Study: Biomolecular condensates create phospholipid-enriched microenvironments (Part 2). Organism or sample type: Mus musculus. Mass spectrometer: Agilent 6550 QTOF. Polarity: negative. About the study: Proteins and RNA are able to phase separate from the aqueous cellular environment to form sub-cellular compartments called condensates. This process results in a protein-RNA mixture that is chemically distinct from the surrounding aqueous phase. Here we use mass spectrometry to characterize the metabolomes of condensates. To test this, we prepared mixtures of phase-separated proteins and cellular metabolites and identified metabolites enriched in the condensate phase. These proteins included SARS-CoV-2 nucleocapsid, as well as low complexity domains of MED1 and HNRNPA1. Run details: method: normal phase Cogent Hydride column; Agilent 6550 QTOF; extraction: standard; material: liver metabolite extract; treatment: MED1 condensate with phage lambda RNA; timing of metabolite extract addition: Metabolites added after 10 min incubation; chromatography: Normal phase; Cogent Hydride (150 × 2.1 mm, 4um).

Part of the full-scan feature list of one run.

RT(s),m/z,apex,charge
85,426.216,3.5e4,-
85,339.141,2.2e4,-
85,775.024,1.2e4,-
86,397.333,3.2e4,-
86,375.982,2.4e4,-
86,352.009,1.9e4,-
87,138.020,4.3e4,-
87,369.301,3.5e4,-
87,213.056,3.0e4,-
87,383.317,2.6e4,-
87,391.253,2.0e4,-
88,297.244,4.5e4,-
88,157.124,3.6e4,-
88,355.286,3.3e4,-
88,367.244,2.4e4,-
88,242.990,2.0e4,-
88,389.246,2.0e4,-
88,456.016,1.4e4,-
88,433.008,1.2e4,-
88,548.019,1.1e4,-
89,309.171,4.5e4,-
89,253.051,3.9e4,-
89,341.270,3.7e4,-
89,327.254,3.3e4,-
89,547.185,2.4e4,-
89,275.023,1.6e4,-
89,417.013,1.6e4,-
89,527.317,1.5e4,-
89,394.992,1.4e4,-
89,323.002,1.3e4,-
89,777.021,1.2e4,-
89,779.026,1.1e4,-
89,839.029,1.1e4,-
89,829.029,1.0e4,-
89,831.028,1.0e4,-
90,313.239,4.0e4,-
90,137.025,4.0e4,-
90,269.140,2.6e4,-
90,285.207,2.4e4,-
90,299.223,2.3e4,-
90,449.176,1.5e4,-
90,393.998,1.4e4,-
90,585.007,1.4e4,-
90,521.010,1.1e4,-
91,351.229,2.2e4,-
91,599.492,1.7e4,-
91,280.991,1.7e4,-
91,349.213,1.6e4,-
91,271.193,1.5e4,-
91,503.001,1.5e4,-
91,212.996,1.3e4,-
91,439.008,1.2e4,-
91,361.005,1.1e4,-
91,534.017,1.0e4,-
92,376.989,3.4e4,-
92,453.000,1.7e4,-
92,447.011,1.1e4,-
92,299.002,1.1e4,-
92,321.013,1.1e4,-
93,189.056,2.9e4,-
93,92.928,2.8e4,-
93,270.208,2.2e4,-
93,517.005,1.9e4,-
93,435.083,1.6e4,-
93,307.004,1.4e4,-
93,274.998,1.4e4,-
93,355.003,1.4e4,-
93,196.990,1.4e4,-
93,302.008,1.3e4,-
93,385.009,1.3e4,-
93,392.009,1.2e4,-
93,236.999,1.2e4,-
93,683.645,1.2e4,-
93,612.023,1.1e4,-
93,365.009,1.1e4,-
93,670.025,1.0e4,-
93,437.138,4.5e4,-
93,254.986,3.8e4,-
93,307.103,1.8e4,-
93,151.041,1.7e4,-
93,173.057,1.5e4,-
93,39.004,1.5e4,-
93,452.276,1.5e4,-
93,535.004,1.5e4,-
93,365.209,1.5e4,-
93,669.630,1.4e4,-
93,329.233,1.3e4,-
93,591.014,1.3e4,-
93,215.028,1.2e4,-
93,389.005,1.2e4,-
93,785.028,1.1e4,-
93,286.000,1.1e4,-
93,803.028,1.1e4,-
93,837.028,1.1e4,-
93,877.032,1.1e4,-
93,843.028,1.0e4,-
94,436.281,3.5e4,-
94,218.965,2.2e4,-
94,434.268,2.1e4,-
94,262.016,2.1e4,-
94,467.009,2.0e4,-
94,485.000,1.9e4,-
94,235.998,1.9e4,-
94,499.012,1.8e4,-
94,525.019,1.7e4,-
94,655.614,1.6e4,-
94,509.003,1.6e4,-
94,165.020,1.5e4,-
94,627.582,1.5e4,-
94,771.599,1.5e4,-
94,416.088,1.4e4,-
94,126.905,1.3e4,-
94,270.002,1.3e4,-
94,350.011,1.2e4,-
94,529.474,1.2e4,-
94,122.976,1.1e4,-
94,416.017,1.1e4,-
94,799.029,1.0e4,-
94,360.002,1.0e4,-
94,821.031,9.9e3,-
95,426.992,2.2e4,-
95,373.004,2.1e4,-
95,94.925,2.0e4,-
95,556.287,1.8e4,-
95,222.950,1.6e4,-
95,438.279,1.3e4,-
95,434.014,1.2e4,-
95,309.103,1.1e4,-
95,833.029,1.0e4,-
96,317.041,3.6e4,-
96,381.183,2.2e4,-
96,212.930,1.7e4,-
96,383.008,1.3e4,-
96,313.004,1.2e4,-
96,330.165,9.8e3,-
97,190.960,3.8e4,-
97,211.010,3.2e4,-
97,172.958,2.7e4,-
97,235.954,1.8e4,-
98,245.103,2.7e4,-
98,211.932,2.2e4,-
98,381.007,1.9e4,-
98,215.067,1.8e4,-
98,280.983,1.6e4,-
98,153.000,1.5e4,-
98,853.033,1.0e4,-
98,923.038,8.2e3,-
99,194.906,4.6e4,-
99,181.051,3.3e4,-
99,205.035,1.8e4,-
99,288.013,1.6e4,-
99,268.902,1.5e4,-
99,347.995,1.1e4,-
99,154.996,1.0e4,-
99,859.031,8.5e3,-
99,873.031,8.2e3,-
100,396.020,4.4e4,-
100,398.018,2.5e4,-
100,183.015,2.1e4,-
100,252.942,1.8e4,-
100,123.949,1.1e4,-
100,447.005,1.1e4,-
101,87.972,2.5e4,-
101,195.977,2.5e4,-
101,193.980,1.7e4,-
101,197.972,1.2e4,-
102,140.977,4.1e4,-
102,220.938,2.2e4,-
102,70.946,1.7e4,-
102,144.971,1.5e4,-
102,72.943,1.2e4,-
103,89.969,1.7e4,-
104,218.942,3.3e4,-
104,955.974,3.0e4,1
106,172.961,1.4e4,-
107,312.909,4.6e4,-
107,302.054,3.7e4,-
107,198.955,2.7e4,-
107,314.906,2.5e4,-
107,182.012,1.5e4,-
107,200.022,1.0e4,-
107,288.909,8.5e3,-
108,885.549,4.4e4,1
108,334.063,4.2e4,-
108,255.088,3.2e4,-
108,588.216,2.9e4,-
108,287.052,2.7e4,-
108,369.006,2.4e4,-
108,555.220,2.2e4,-
108,590.215,1.7e4,-
108,431.095,1.6e4,-
108,161.010,1.1e4,-
109,335.001,4.3e4,-
109,286.972,3.9e4,-
109,352.996,3.7e4,-
109,320.991,3.7e4,-
109,317.012,3.5e4,-
109,218.078,3.3e4,-
109,92.996,3.1e4,-
109,367.005,3.0e4,-
109,385.002,2.9e4,-
109,417.008,2.7e4,-
109,458.108,2.6e4,-
109,388.066,2.3e4,-
109,41.002,2.1e4,-
109,296.617,2.0e4,-
109,280.991,1.9e4,-
109,264.998,1.7e4,-
109,379.005,1.6e4,-
109,250.997,1.5e4,-
109,301.003,1.3e4,-
110,374.050,4.6e4,-
110,399.009,2.0e4,-
110,444.092,1.8e4,-
110,370.996,1.8e4,-
110,205.035,1.7e4,-
110,157.863,1.7e4,-
110,209.993,1.5e4,-
110,583.017,1.4e4,-
110,557.017,1.4e4,-
110,419.080,1.3e4,-
110,739.026,1.3e4,-
110,232.987,1.2e4,-
111,347.004,2.7e4,-
111,292.998,1.9e4,-
111,140.984,1.8e4,-
111,204.993,1.7e4,-
111,121.029,1.3e4,-
111,299.007,1.0e4,-
112,85.029,4.0e4,-
112,83.013,3.6e4,-
112,403.001,2.4e4,-
112,198.993,1.4e4,-
112,655.019,1.3e4,-
112,741.027,1.2e4,-
112,767.026,1.1e4,-
112,444.013,1.0e4,-
112,454.015,1.0e4,-
112,432.014,1.0e4,-
113,418.076,4.0e4,-
113,355.050,3.0e4,-
113,182.049,2.3e4,-
113,663.023,1.5e4,-
113,827.213,1.5e4,-
113,477.006,1.4e4,-
113,597.017,1.4e4,-
113,100.961,1.4e4,-
113,214.997,1.3e4,-
113,330.920,1.3e4,-
113,703.024,1.2e4,-
113,761.026,1.1e4,-
113,775.241,1.1e4,-
113,590.149,1.1e4,-
113,578.022,9.8e3,-
114,267.010,2.9e4,-
114,435.003,2.1e4,-
114,531.014,1.8e4,-
114,280.994,1.8e4,-
114,429.009,1.7e4,-
114,541.007,1.6e4,-
114,365.006,1.5e4,-
114,497.021,1.4e4,-
114,649.016,1.4e4,-
114,635.023,1.4e4,-
114,609.018,1.3e4,-
114,657.023,1.3e4,-
114,211.027,1.3e4,-
114,745.025,1.3e4,-
114,795.027,1.2e4,-
114,298.016,1.2e4,-
114,755.025,1.2e4,-
114,530.018,1.1e4,-
114,827.030,1.1e4,-
114,809.029,1.1e4,-
114,566.018,1.1e4,-
114,524.016,1.1e4,-
114,646.024,1.0e4,-
114,428.017,1.0e4,-
114,563.504,1.0e4,-
115,245.005,3.3e4,-
115,101.024,1.9e4,-
115,413.008,1.5e4,-
115,397.001,1.4e4,-
115,621.022,1.4e4,-
115,547.014,1.4e4,-
115,577.016,1.3e4,-
115,727.024,1.3e4,-
115,707.025,1.3e4,-
115,452.011,1.1e4,-
115,594.020,1.1e4,-
115,574.018,1.0e4,-
115,630.024,1.0e4,-
116,467.007,1.9e4,-
116,509.008,1.6e4,-
116,673.021,1.4e4,-
116,721.025,1.3e4,-
116,282.997,1.2e4,-
116,803.030,1.2e4,-
116,789.031,1.1e4,-
116,138.891,1.1e4,-
116,538.018,1.1e4,-
116,835.030,1.0e4,-
117,523.010,1.9e4,-
117,326.023,1.8e4,-
117,218.965,1.6e4,-
117,247.001,1.6e4,-
117,535.010,1.5e4,-
117,529.012,1.4e4,-
117,483.014,1.4e4,-
117,236.002,1.4e4,-
117,669.024,1.4e4,-
117,333.001,1.4e4,-
117,709.026,1.3e4,-
117,484.013,1.2e4,-
117,653.022,1.2e4,-
117,781.026,1.1e4,-
117,510.016,1.1e4,-
117,843.030,1.1e4,-
117,845.029,1.0e4,-
117,560.018,1.0e4,-
117,650.027,9.8e3,-
118,304.027,1.8e4,-
118,563.017,1.6e4,-
118,418.016,1.1e4,-
119,561.489,2.1e4,-
119,511.012,1.6e4,-
119,599.016,1.5e4,-
119,479.010,1.4e4,-
119,313.004,1.4e4,-
119,607.021,1.4e4,-
119,516.017,1.3e4,-
119,366.015,1.2e4,-
119,115.004,1.2e4,-
119,807.029,1.1e4,-
119,817.031,1.1e4,-
120,211.932,1.8e4,-
120,581.016,1.6e4,-
120,543.015,1.6e4,-
120,601.018,1.5e4,-
120,589.018,1.5e4,-
120,651.021,1.4e4,-
120,723.023,1.2e4,-
120,731.023,1.2e4,-
120,729.024,1.2e4,-
120,212.930,1.2e4,-
120,799.029,1.1e4,-
120,232.987,1.1e4,-
120,682.026,1.1e4,-
120,596.022,1.1e4,-
120,512.018,1.0e4,-
121,455.010,1.9e4,-
121,565.016,1.4e4,-
121,733.024,1.3e4,-
121,603.017,1.3e4,-
121,539.016,1.3e4,-
121,725.023,1.2e4,-
121,261.016,1.2e4,-
121,299.003,1.1e4,-
121,672.031,1.1e4,-
121,632.021,1.0e4,-
121,582.021,1.0e4,-
122,212.981,2.0e4,-
122,697.025,1.5e4,-
122,595.019,1.4e4,-
122,330.996,1.4e4,-
122,681.021,1.4e4,-
122,683.024,1.4e4,-
122,443.011,1.4e4,-
122,711.023,1.3e4,-
122,685.020,1.3e4,-
122,1036.005,1.3e4,-
122,719.022,1.3e4,-
122,667.022,1.3e4,-
122,350.011,1.2e4,-
122,272.001,1.2e4,-
122,222.997,1.2e4,-
122,472.023,1.1e4,-
122,805.029,1.0e4,-
123,200.989,2.0e4,-
123,491.006,1.9e4,-
123,613.019,1.5e4,-
123,493.014,1.5e4,-
123,637.019,1.4e4,-
123,497.015,1.4e4,-
123,173.056,1.3e4,-
123,641.018,1.3e4,-
123,217.025,1.2e4,-
123,801.027,1.2e4,-
123,220.027,1.2e4,-
123,763.025,1.2e4,-
123,773.027,1.2e4,-
123,690.022,1.1e4,-
123,783.027,1.1e4,-
123,825.026,1.1e4,-
123,833.030,1.1e4,-
123,464.017,1.1e4,-
123,480.016,1.1e4,-
123,799.130,1.0e4,-
123,576.021,1.0e4,-
124,329.154,1.9e4,-
